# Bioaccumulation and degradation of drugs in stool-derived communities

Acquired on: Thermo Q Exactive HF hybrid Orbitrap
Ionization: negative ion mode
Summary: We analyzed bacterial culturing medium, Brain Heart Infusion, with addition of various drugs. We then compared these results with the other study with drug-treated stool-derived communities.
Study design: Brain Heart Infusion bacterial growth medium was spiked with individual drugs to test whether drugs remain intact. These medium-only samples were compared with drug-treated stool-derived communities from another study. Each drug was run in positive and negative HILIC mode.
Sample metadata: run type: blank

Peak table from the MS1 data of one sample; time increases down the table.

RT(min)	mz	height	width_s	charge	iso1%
0.35	264.9920	3.6e4	3	-	-
0.35	326.8303	3.5e4	2	-	-
0.35	126.8803	3.3e4	2	-	-
0.35	389.0061	3.3e4	2	-	-
0.35	172.8675	3.3e4	2	-	-
0.35	141.0663	3.2e4	2	-	-
0.35	82.0402	2.9e4	2	-	-
0.35	184.0070	2.8e4	2	-	-
0.35	124.9543	2.7e4	3	-	-
0.36	180.8992	1.8e5	3	-	-
0.36	195.0297	7.4e4	2	-	-
0.36	129.0298	7.4e4	3	-	-
0.36	307.0027	5.5e4	4	-	-
0.36	265.0106	5.4e4	2	-	-
0.36	229.1557	5.1e4	3	-	-
0.36	137.0349	5.1e4	3	-	-
0.36	190.8787	5.0e4	3	-	-
0.36	153.0299	4.7e4	2	-	-
0.36	139.0142	4.6e4	3	-	-
0.36	283.0017	4.4e4	3	-	-
0.36	401.0250	4.3e4	3	-	-
0.36	343.0210	4.3e4	3	-	-
0.36	146.9045	4.2e4	3	-	-
0.36	109.0399	4.2e4	2	-	-
0.36	269.0225	4.1e4	3	-	-
0.36	192.0662	4.1e4	3	-	-
0.36	164.8356	4.0e4	3	-	-
0.36	207.1388	4.0e4	3	-	-
0.36	170.8703	3.8e4	2	-	-
0.36	388.8418	3.7e4	2	-	-
0.36	145.9302	3.6e4	2	-	-
0.36	147.0057	3.3e4	2	-	-
0.37	96.9592	9.3e4	4	-	-
0.37	655.4227	7.5e4	2	-	-
0.37	308.9984	7.3e4	3	-	-
0.37	149.9939	4.7e4	3	-	-
0.37	285.0002	4.4e4	2	-	-
0.37	222.9835	4.4e4	2	-	-
0.37	353.0055	4.2e4	2	-	-
0.37	375.0281	4.1e4	2	-	-
